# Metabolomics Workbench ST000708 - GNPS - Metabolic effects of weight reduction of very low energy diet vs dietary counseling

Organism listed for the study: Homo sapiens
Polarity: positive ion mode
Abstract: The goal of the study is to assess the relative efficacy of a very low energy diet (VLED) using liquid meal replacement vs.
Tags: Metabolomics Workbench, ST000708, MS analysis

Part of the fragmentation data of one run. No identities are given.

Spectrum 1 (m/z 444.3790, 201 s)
High, above 30% of base peak: 59.0620, 324.2288, 444.3779
Mid, 10-30%: 315.1788, 323.2271, 384.2802, 409.3706, 427.2966
Low, below 10%: 185.1168, 384.2535

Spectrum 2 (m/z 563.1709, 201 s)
High, above 30% of base peak: 563.1722
Mid, 10-30%: 533.1658
Low, below 10%: 117.0113, 398.8952, 481.2019, 503.3183, 533.1859, 545.4841, 545.5072

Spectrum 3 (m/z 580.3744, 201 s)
High, above 30% of base peak: 219.1763, 355.0656, 527.4832, 562.4910
Mid, 10-30%: 526.4707, 545.4775, 545.5021
Low, below 10%: 121.1166, 184.0728, 185.0814

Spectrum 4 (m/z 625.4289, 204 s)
High, above 30% of base peak: 625.4326
Mid, 10-30%: 565.2472, 565.3560
Low, below 10%: 165.0931, 432.3872, 521.2050, 521.2302, 565.2028, 565.2809, 565.3904

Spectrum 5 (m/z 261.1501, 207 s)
High, above 30% of base peak: 98.9751, 141.0359, 159.0399, 160.0363
Mid, 10-30%: 99.9787, 140.0029, 141.0036, 159.0016
Low, below 10%: 54.9850, 159.9993

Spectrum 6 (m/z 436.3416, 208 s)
High, above 30% of base peak: 149.0236, 391.2812, 436.3469
Mid, 10-30%: 71.0874, 167.0350, 271.9699, 279.1568, 419.3145, 419.3971
Low, below 10%: 88.1153

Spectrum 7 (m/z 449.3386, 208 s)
High, above 30% of base peak: 59.0630, 449.3389

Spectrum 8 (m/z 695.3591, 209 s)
High, above 30% of base peak: 695.3502
Mid, 10-30%: 566.3119, 635.4597
Low, below 10%: 59.0611, 580.5106, 580.5336, 580.5489, 635.4182, 635.4335

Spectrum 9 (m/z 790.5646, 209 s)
High, above 30% of base peak: 790.5570
Mid, 10-30%: 184.0718, 772.5445
Low, below 10%: 650.4153, 690.4920, 730.3878

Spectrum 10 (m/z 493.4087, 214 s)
High, above 30% of base peak: 102.1279, 103.1322, 493.4084
Mid, 10-30%: 307.1033, 364.1733, 420.2493, 476.2993
Low, below 10%: 149.0247, 308.1073, 410.2081

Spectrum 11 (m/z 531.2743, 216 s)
High, above 30% of base peak: 119.0858, 531.2733
Mid, 10-30%: 133.0653
Low, below 10%: 235.1479, 243.1023, 263.1269, 307.1114, 307.1266, 397.2018, 411.1850

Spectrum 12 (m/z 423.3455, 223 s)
High, above 30% of base peak: 423.3413
Mid, 10-30%: 214.9934
Low, below 10%: 88.1131, 167.0357, 257.0002, 280.1261, 365.3224, 405.3613

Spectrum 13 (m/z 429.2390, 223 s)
High, above 30% of base peak: 429.2423
Mid, 10-30%: 165.0918
Low, below 10%: 102.1308

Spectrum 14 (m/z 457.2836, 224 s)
High, above 30% of base peak: 323.2266, 337.2398, 397.2909, 457.2837
Mid, 10-30%: 285.1756
Low, below 10%: 397.2533, 401.2240

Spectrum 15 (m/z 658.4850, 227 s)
High, above 30% of base peak: 658.4871
Mid, 10-30%: 177.0911
Low, below 10%: 133.0657, 459.2448, 459.2756, 597.4178, 598.4125, 598.4365, 623.4507, 656.2142

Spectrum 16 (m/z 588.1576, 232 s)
High, above 30% of base peak: 135.0625, 326.9666, 465.0479, 477.0523, 588.1587
Mid, 10-30%: 388.9801, 403.0340, 415.0328, 481.0818, 493.0833

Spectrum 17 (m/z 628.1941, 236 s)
High, above 30% of base peak: 355.0701, 371.1015, 628.1937
Mid, 10-30%: 223.0632, 266.9987, 281.0510, 341.0187, 429.0891, 445.1203
Low, below 10%: 207.0315

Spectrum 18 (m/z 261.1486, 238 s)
High, above 30% of base peak: 98.9759, 140.0028, 160.0346
Mid, 10-30%: 98.9920, 99.9802, 140.9971, 141.0412, 159.0347, 160.0000, 261.1523

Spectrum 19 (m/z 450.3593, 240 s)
High, above 30% of base peak: 59.0618, 60.0830, 450.3625
Mid, 10-30%: 59.0708, 60.0646, 391.2873
Low, below 10%: 185.0614

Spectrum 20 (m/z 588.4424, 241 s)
High, above 30% of base peak: 313.2357, 571.4089, 588.4501
Mid, 10-30%: 201.1110, 571.4387
Low, below 10%: 135.0643, 313.2724, 441.2938, 441.3139, 553.4565

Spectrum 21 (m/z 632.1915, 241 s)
High, above 30% of base peak: 357.0634, 373.1047, 632.1948
Mid, 10-30%: 223.0603, 225.0593, 358.0600, 359.0665, 373.0897, 375.0963, 431.0852

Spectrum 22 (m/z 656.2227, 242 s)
High, above 30% of base peak: 371.1105, 552.0977, 575.1975
Low, below 10%: 177.1226

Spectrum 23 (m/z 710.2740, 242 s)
High, above 30% of base peak: 135.0645, 537.0123, 599.0253, 615.0582, 710.2730
Mid, 10-30%: 100.1117, 197.0778, 599.0513
Low, below 10%: 650.1234, 675.1168

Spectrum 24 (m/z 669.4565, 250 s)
High, above 30% of base peak: 219.1723
Mid, 10-30%: 596.3583, 596.3793, 652.3720
Low, below 10%: 279.0964, 584.4677, 597.4508, 606.4771, 607.4504, 610.4127

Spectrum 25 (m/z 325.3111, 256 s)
High, above 30% of base peak: 69.0721, 88.1132, 224.0999, 257.2517, 283.1817
Mid, 10-30%: 181.0625, 208.1632, 223.1082, 264.9816, 308.2519

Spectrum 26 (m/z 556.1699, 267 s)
High, above 30% of base peak: 207.0302, 223.0614, 281.0512, 297.0839, 355.0680, 371.1027, 556.1703
Mid, 10-30%: 225.0590, 266.9993, 539.2612

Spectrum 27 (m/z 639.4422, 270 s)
High, above 30% of base peak: 219.1732, 639.4383
Mid, 10-30%: 535.2760, 603.4351, 622.4184
Low, below 10%: 163.1166, 429.0959, 579.3240, 622.2903, 622.3129

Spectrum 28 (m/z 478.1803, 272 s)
High, above 30% of base peak: 88.1128
Mid, 10-30%: 281.0546, 355.0703, 371.0979
Low, below 10%: 207.0348, 221.0843, 223.0623, 266.9935, 297.0855, 371.1509

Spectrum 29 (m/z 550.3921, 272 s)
High, above 30% of base peak: 165.0898, 429.3701, 550.3994
Low, below 10%: 159.1177, 221.0825, 357.0786, 487.4407, 490.2635, 515.4376

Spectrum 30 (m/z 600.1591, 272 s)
High, above 30% of base peak: 262.9799, 400.9873, 489.0510, 505.0848
Mid, 10-30%: 207.0288, 223.0625, 415.0454, 450.2574, 476.9880, 505.1067

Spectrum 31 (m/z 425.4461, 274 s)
High, above 30% of base peak: 88.1136
Mid, 10-30%: 425.4430
Low, below 10%: 88.0817, 338.3428, 408.2470

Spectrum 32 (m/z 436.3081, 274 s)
High, above 30% of base peak: 376.2904, 436.3113
Mid, 10-30%: 149.0235, 391.2887
Low, below 10%: 167.0335, 271.9762, 279.1613, 374.2733, 376.3441, 419.3259

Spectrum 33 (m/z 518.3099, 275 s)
High, above 30% of base peak: 180.9796, 360.3208
Mid, 10-30%: 458.2825
Low, below 10%: 360.3520

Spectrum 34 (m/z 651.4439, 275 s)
High, above 30% of base peak: 184.0704, 185.0778, 198.0837, 219.1705, 261.1078, 416.2648
Mid, 10-30%: 184.0856, 651.4370
Low, below 10%: 416.2509

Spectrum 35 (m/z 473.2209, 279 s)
High, above 30% of base peak: 417.1586, 473.2205
Mid, 10-30%: 147.0201, 361.0961
Low, below 10%: 147.1166, 165.0309, 210.9913, 229.0025, 305.0332

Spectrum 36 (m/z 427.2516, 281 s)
High, above 30% of base peak: 179.0002, 427.2513
Mid, 10-30%: 164.9843, 247.0619
Low, below 10%: 164.9994, 180.9853, 247.0821, 261.0779, 329.1486, 345.1753

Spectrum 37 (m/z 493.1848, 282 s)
High, above 30% of base peak: 493.1880
Mid, 10-30%: 102.1280, 223.0485, 223.0623
Low, below 10%: 103.1300, 287.0480, 335.1740, 364.1971, 476.3029, 476.3252

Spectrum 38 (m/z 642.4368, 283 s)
High, above 30% of base peak: 625.3189
Mid, 10-30%: 513.1949
Low, below 10%: 119.0860, 385.2959, 456.1346, 505.3510, 512.1948, 569.2657, 625.4065

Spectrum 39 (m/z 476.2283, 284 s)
High, above 30% of base peak: 417.1525, 420.1719
Mid, 10-30%: 419.1644, 419.1775, 441.3203
Low, below 10%: 148.0244, 149.0307

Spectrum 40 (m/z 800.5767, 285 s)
High, above 30% of base peak: 782.5676, 800.5768
Mid, 10-30%: 184.0727

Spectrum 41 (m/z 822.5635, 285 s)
High, above 30% of base peak: 822.5584
Mid, 10-30%: 184.0735, 804.5526
Low, below 10%: 621.3176, 638.3198, 639.5060, 704.2927, 762.3487, 763.4894, 804.5881

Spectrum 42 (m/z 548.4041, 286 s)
High, above 30% of base peak: 548.4053
Mid, 10-30%: 376.3920, 394.3985
Low, below 10%: 129.0593, 155.0106, 313.2358, 530.3724, 530.3896, 530.4229

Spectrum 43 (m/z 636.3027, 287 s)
High, above 30% of base peak: 565.2410, 621.2971, 636.3052
Mid, 10-30%: 556.2371, 621.2733
Low, below 10%: 565.2091, 619.2800

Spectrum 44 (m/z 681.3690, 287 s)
High, above 30% of base peak: 509.1862, 565.2487, 621.3100
Mid, 10-30%: 335.1781, 453.1234
Low, below 10%: 223.0526, 271.2069, 279.1151, 681.3718

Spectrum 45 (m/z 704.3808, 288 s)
High, above 30% of base peak: 343.0154, 355.0672, 356.0712, 357.0666, 371.0997, 373.0971, 431.0882, 447.1176, 644.2907, 669.1721

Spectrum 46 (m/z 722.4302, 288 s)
High, above 30% of base peak: 621.3090, 722.4232
Mid, 10-30%: 102.1289
Low, below 10%: 509.1860, 565.2459

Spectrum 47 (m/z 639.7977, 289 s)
High, above 30% of base peak: 622.3141, 623.3177
Mid, 10-30%: 510.1891, 566.2507
Low, below 10%: 223.0516, 336.1804, 454.1253, 509.1844, 511.1924, 567.2536

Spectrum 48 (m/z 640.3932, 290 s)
High, above 30% of base peak: 623.3163
Mid, 10-30%: 510.1887, 511.1915, 567.2540
Low, below 10%: 454.1256, 455.1287, 566.2518, 622.3114

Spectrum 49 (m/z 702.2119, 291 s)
High, above 30% of base peak: 341.0182, 355.0705, 371.1021, 429.0894, 445.1205, 702.2134
Mid, 10-30%: 223.0641, 266.9990, 281.0515, 667.1751

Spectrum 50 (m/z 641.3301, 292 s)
High, above 30% of base peak: 624.3188
Mid, 10-30%: 512.1937, 568.2578
Low, below 10%: 511.1935, 567.2490, 623.3218

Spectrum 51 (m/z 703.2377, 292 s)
High, above 30% of base peak: 342.0195, 355.0712, 356.0719, 371.1015, 372.1038, 429.0888, 430.0892, 445.1202, 446.1216, 643.2924

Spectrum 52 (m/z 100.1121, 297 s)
High, above 30% of base peak: 55.0573, 83.0877, 100.1141
Low, below 10%: 58.0684

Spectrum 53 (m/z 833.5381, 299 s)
High, above 30% of base peak: 816.5191, 833.5474
Mid, 10-30%: 219.1735, 542.2861, 598.3588, 760.4472
Low, below 10%: 380.1802, 486.2351, 704.3974, 760.4908

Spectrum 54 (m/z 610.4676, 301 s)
High, above 30% of base peak: 431.3869, 610.4673
Mid, 10-30%: 165.0922, 593.4310
Low, below 10%: 184.0712, 355.0702

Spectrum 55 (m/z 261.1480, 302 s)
High, above 30% of base peak: 98.9758, 141.0387, 158.9970, 160.0308, 201.0662
Mid, 10-30%: 99.9798, 140.0016, 141.0054, 219.0529, 244.1413

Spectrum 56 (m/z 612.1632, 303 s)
High, above 30% of base peak: 281.0524, 297.0797, 355.0701, 595.1312, 612.1630
Mid, 10-30%: 207.0331, 223.0625, 266.9972, 297.1003, 371.0965

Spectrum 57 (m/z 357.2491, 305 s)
High, above 30% of base peak: 348.2470, 357.2497
Mid, 10-30%: 222.0212
Low, below 10%: 86.0955, 162.9427, 162.9535, 236.2345, 254.1385, 264.2750, 348.2702

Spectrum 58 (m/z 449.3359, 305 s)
High, above 30% of base peak: 59.0635, 449.3381
Low, below 10%: 328.9868, 350.3774, 431.0972

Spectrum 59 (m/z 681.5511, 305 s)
High, above 30% of base peak: 622.4758, 681.5510
Mid, 10-30%: 498.4847, 621.3043
Low, below 10%: 468.4738, 474.4619, 492.4786, 509.1810, 565.2543, 679.3890

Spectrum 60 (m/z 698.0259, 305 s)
High, above 30% of base peak: 514.4575, 515.4622, 638.4510, 639.4548
Low, below 10%: 493.4888

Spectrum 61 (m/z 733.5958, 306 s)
High, above 30% of base peak: 675.5414
Mid, 10-30%: 184.0730, 733.5933

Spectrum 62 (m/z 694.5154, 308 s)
High, above 30% of base peak: 579.5335, 694.5181
Mid, 10-30%: 474.4707
Low, below 10%: 184.0716, 280.2662, 407.2458, 492.4665, 492.4885, 654.4284, 664.9730

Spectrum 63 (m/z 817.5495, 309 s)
High, above 30% of base peak: 688.3912, 817.5493
Mid, 10-30%: 219.1741, 632.3312, 744.4597, 800.5172
Low, below 10%: 179.1061, 364.1873, 470.2266, 526.2910

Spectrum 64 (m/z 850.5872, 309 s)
High, above 30% of base peak: 832.5865, 850.5925
Mid, 10-30%: 184.0728

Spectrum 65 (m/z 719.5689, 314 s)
High, above 30% of base peak: 719.5673
Mid, 10-30%: 184.0735, 219.1758, 702.4448
Low, below 10%: 203.1409, 496.2642, 683.5551, 701.5581

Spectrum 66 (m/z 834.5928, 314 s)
High, above 30% of base peak: 834.5869
Mid, 10-30%: 184.0726, 492.4798, 723.5347, 816.5757, 816.6042
Low, below 10%: 236.2380, 492.4563, 510.5035, 724.5328

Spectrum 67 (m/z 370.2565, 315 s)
High, above 30% of base peak: 162.9458, 370.2585
Mid, 10-30%: 222.0227, 262.2510, 361.2531
Low, below 10%: 118.9191, 184.0702, 239.1435, 252.1508, 361.2888

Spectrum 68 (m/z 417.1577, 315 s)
High, above 30% of base peak: 417.1554
Mid, 10-30%: 215.1330, 305.0307
Low, below 10%: 147.1241, 147.1369, 229.0061, 361.1077

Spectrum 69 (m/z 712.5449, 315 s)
High, above 30% of base peak: 184.0724, 664.4648, 701.5573, 712.5393
Mid, 10-30%: 540.4680
Low, below 10%: 665.4708, 702.5598

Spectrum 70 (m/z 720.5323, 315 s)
High, above 30% of base peak: 720.5325
Low, below 10%: 184.0723, 219.1735, 220.1794, 461.7882, 500.4767, 518.4924, 690.9990, 691.4854, 703.4584

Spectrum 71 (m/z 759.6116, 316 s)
High, above 30% of base peak: 701.5580
Mid, 10-30%: 184.0727, 759.6037

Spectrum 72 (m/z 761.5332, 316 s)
High, above 30% of base peak: 703.5644, 723.5382, 761.5278
Mid, 10-30%: 184.0720, 540.4747, 664.4736, 702.5670, 731.5258
Low, below 10%: 185.0763, 219.1762

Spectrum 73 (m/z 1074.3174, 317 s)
High, above 30% of base peak: 723.5382, 724.5428, 1074.3191
Mid, 10-30%: 664.4640
Low, below 10%: 540.4738, 540.4967, 541.4786, 664.4890, 665.4668

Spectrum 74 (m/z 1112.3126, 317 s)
High, above 30% of base peak: 723.5411, 724.5504, 1112.3086
Mid, 10-30%: 665.4715, 701.5550, 723.5117
Low, below 10%: 540.4971, 664.4379, 664.4734, 721.4080

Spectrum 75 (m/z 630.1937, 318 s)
High, above 30% of base peak: 355.0710, 371.1004, 630.1882
Mid, 10-30%: 223.0647, 266.9993, 281.0527, 297.0821
Low, below 10%: 207.0331, 341.0197, 445.1126

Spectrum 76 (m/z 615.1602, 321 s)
High, above 30% of base peak: 281.0508, 282.0511, 283.0479, 284.0482, 356.0700, 357.0681, 358.0673, 598.1324, 615.1616
Mid, 10-30%: 298.0827

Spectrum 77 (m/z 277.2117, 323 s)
High, above 30% of base peak: 235.1704
Mid, 10-30%: 98.9766, 157.0177, 179.1049
Low, below 10%: 57.0728, 217.0411, 217.0793

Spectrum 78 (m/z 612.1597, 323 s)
High, above 30% of base peak: 223.0628, 281.0505, 297.0818, 355.0696, 612.1613
Mid, 10-30%: 207.0315, 595.1353
Low, below 10%: 266.9986, 299.0626, 373.0800

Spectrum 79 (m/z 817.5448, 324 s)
High, above 30% of base peak: 219.1734, 564.3398, 817.5380
Mid, 10-30%: 217.1591, 346.1753, 632.3264, 688.4008, 782.5038
Low, below 10%: 260.1617, 744.4589

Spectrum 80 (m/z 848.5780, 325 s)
High, above 30% of base peak: 848.5716
Mid, 10-30%: 665.5120, 789.5096
Low, below 10%: 711.5394, 775.4665, 788.4984, 788.5265, 789.4606, 789.5499, 830.5828

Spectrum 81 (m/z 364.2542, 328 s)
High, above 30% of base peak: 162.9413, 364.2583
Mid, 10-30%: 102.0898, 355.2436, 355.2607
Low, below 10%: 86.1040, 238.0831

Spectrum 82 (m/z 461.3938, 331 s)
High, above 30% of base peak: 429.3772, 461.4006
Mid, 10-30%: 401.3779
Low, below 10%: 149.1203, 177.0938, 207.2084, 221.1504, 401.2197, 401.3540, 443.3926

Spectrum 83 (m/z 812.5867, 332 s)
High, above 30% of base peak: 754.5377, 812.5963
Mid, 10-30%: 184.0734, 794.6033
Low, below 10%: 752.5323

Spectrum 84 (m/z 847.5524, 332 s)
High, above 30% of base peak: 847.5596
Mid, 10-30%: 552.3545, 770.5026, 830.5230
Low, below 10%: 88.1125, 219.1741, 718.3779, 730.5408, 774.4842, 830.5646

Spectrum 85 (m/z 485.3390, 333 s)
High, above 30% of base peak: 485.3449
Low, below 10%: 59.0621

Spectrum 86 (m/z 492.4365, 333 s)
High, above 30% of base peak: 102.1276, 363.1701, 475.3015
Mid, 10-30%: 149.0204, 307.1063, 419.2254, 419.2440, 429.3658
Low, below 10%: 411.0835, 447.3311

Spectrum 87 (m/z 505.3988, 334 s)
High, above 30% of base peak: 59.0639, 505.3982
Low, below 10%: 470.3827

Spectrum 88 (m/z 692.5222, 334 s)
High, above 30% of base peak: 184.0735, 692.5226

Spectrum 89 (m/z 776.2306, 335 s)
High, above 30% of base peak: 355.0697, 371.1010, 429.0883, 445.1194, 776.2305
Mid, 10-30%: 266.9981, 281.0507, 341.0173, 503.1064, 741.1940

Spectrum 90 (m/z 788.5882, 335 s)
High, above 30% of base peak: 730.5353
Mid, 10-30%: 184.0726

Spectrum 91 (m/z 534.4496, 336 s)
High, above 30% of base peak: 88.1132, 534.4507
Mid, 10-30%: 397.0584
Low, below 10%: 88.0752, 262.2441, 439.1309

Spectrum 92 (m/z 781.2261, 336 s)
High, above 30% of base peak: 184.0733
Mid, 10-30%: 185.0760
Low, below 10%: 357.0700, 358.0717, 373.1001, 374.1028, 746.1946

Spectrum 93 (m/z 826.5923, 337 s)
High, above 30% of base peak: 808.5834
Mid, 10-30%: 184.0738, 643.4694, 767.4653
Low, below 10%: 621.4894

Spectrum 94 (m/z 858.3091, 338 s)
High, above 30% of base peak: 858.3073
Mid, 10-30%: 100.1134
Low, below 10%: 184.0732, 544.3394, 673.0458, 685.0468, 754.5273, 757.5796, 800.5652, 814.4670

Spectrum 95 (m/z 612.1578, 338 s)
High, above 30% of base peak: 223.0621, 281.0523, 297.0796, 355.0683
Mid, 10-30%: 207.0314, 266.9980, 371.1013, 595.1210, 595.1467
Low, below 10%: 400.9985

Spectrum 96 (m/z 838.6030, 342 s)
High, above 30% of base peak: 780.5509
Mid, 10-30%: 184.0723, 838.6071
Low, below 10%: 820.6194

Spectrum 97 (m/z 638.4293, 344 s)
High, above 30% of base peak: 621.3027, 638.4271
Mid, 10-30%: 88.1136, 509.1704, 509.1918, 565.2387
Low, below 10%: 223.0517, 453.1285, 621.3437

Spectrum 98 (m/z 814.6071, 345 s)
High, above 30% of base peak: 756.5502
Mid, 10-30%: 184.0730, 814.6031
Low, below 10%: 755.4587

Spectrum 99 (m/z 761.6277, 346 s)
High, above 30% of base peak: 703.5720
Mid, 10-30%: 184.0723

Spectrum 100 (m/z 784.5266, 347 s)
High, above 30% of base peak: 184.0721, 219.1734
Mid, 10-30%: 185.0755
Low, below 10%: 186.0763

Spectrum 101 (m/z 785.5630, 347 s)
High, above 30% of base peak: 785.5712
Mid, 10-30%: 219.1731, 725.5554
Low, below 10%: 184.0714, 185.0775, 186.0776, 220.1754, 542.4970, 666.4713, 666.4946

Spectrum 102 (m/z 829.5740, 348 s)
High, above 30% of base peak: 646.4874, 770.4781
Mid, 10-30%: 184.0739, 645.4807, 826.9690
Low, below 10%: 756.5414, 811.6072, 826.9111

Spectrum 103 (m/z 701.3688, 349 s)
High, above 30% of base peak: 184.0721, 683.5546
Mid, 10-30%: 666.5141, 684.4406
Low, below 10%: 184.0992, 671.4003

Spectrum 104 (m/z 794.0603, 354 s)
High, above 30% of base peak: 184.0728, 782.5648, 783.5721
Mid, 10-30%: 621.4924, 622.4815, 706.5336, 746.4759, 794.0611
Low, below 10%: 706.5679, 784.5872

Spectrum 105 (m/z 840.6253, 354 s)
High, above 30% of base peak: 782.5671
Mid, 10-30%: 184.0724, 840.6130

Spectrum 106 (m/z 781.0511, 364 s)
High, above 30% of base peak: 781.0527
Mid, 10-30%: 184.0711, 732.5571, 733.5523
Low, below 10%: 478.3295, 516.5089, 550.3328, 598.4849, 722.4894, 755.5305

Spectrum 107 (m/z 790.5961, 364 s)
High, above 30% of base peak: 184.0735, 369.3524, 404.3906, 649.5208, 732.5563
Mid, 10-30%: 605.5417
Low, below 10%: 604.5419, 645.4910, 752.5606, 752.5858

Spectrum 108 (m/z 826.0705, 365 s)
High, above 30% of base peak: 184.0721, 478.3315, 550.3276, 551.3257, 697.9288
Mid, 10-30%: 479.3412, 623.5046, 627.5283, 661.9207, 806.5562

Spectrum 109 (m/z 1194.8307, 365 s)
High, above 30% of base peak: 754.5318, 828.5147, 828.5432, 828.5791, 829.5462, 830.5619
Mid, 10-30%: 755.5523, 770.4896, 781.5361, 829.5706

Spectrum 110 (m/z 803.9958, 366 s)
High, above 30% of base peak: 621.4873, 745.4734
Mid, 10-30%: 184.0730, 413.2680, 782.5663, 784.5835
Low, below 10%: 599.5032, 774.0300, 780.5364, 783.5643

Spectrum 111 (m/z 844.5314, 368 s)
High, above 30% of base peak: 844.5416
Mid, 10-30%: 785.4586, 786.5728, 786.6089
Low, below 10%: 184.0707, 518.3050, 518.3339, 773.5726, 773.6157, 804.5593

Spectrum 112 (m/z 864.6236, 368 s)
High, above 30% of base peak: 806.5710, 864.6318
Mid, 10-30%: 184.0738, 522.5204, 540.5331
Low, below 10%: 804.5293, 846.6642

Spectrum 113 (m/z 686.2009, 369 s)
High, above 30% of base peak: 355.0693, 371.1011
Mid, 10-30%: 223.0637, 266.9981, 281.0510, 429.0902
Low, below 10%: 207.0318, 297.0814, 341.0183, 373.0769

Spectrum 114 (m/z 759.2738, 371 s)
High, above 30% of base peak: 184.0730, 185.0751
Mid, 10-30%: 757.1514
Low, below 10%: 86.0979, 124.9999, 184.9618, 496.3367, 497.3410

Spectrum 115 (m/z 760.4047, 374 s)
High, above 30% of base peak: 184.0732, 185.0759
Mid, 10-30%: 186.0775, 758.1489
Low, below 10%: 124.9996

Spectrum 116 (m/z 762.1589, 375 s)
High, above 30% of base peak: 184.0724, 185.0763, 186.0771
Low, below 10%: 187.0787, 758.5580, 759.5724, 760.1392

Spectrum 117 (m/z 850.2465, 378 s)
High, above 30% of base peak: 355.0692, 371.1021, 850.2488
Mid, 10-30%: 341.0166, 429.0851, 445.1156, 815.2072
Low, below 10%: 223.0640, 266.9979, 281.0503

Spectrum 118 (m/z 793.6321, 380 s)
High, above 30% of base peak: 184.0732, 784.5798, 785.5867
Mid, 10-30%: 185.0756, 652.5248
Low, below 10%: 186.0784, 650.5285, 780.5599, 786.5897, 791.0667
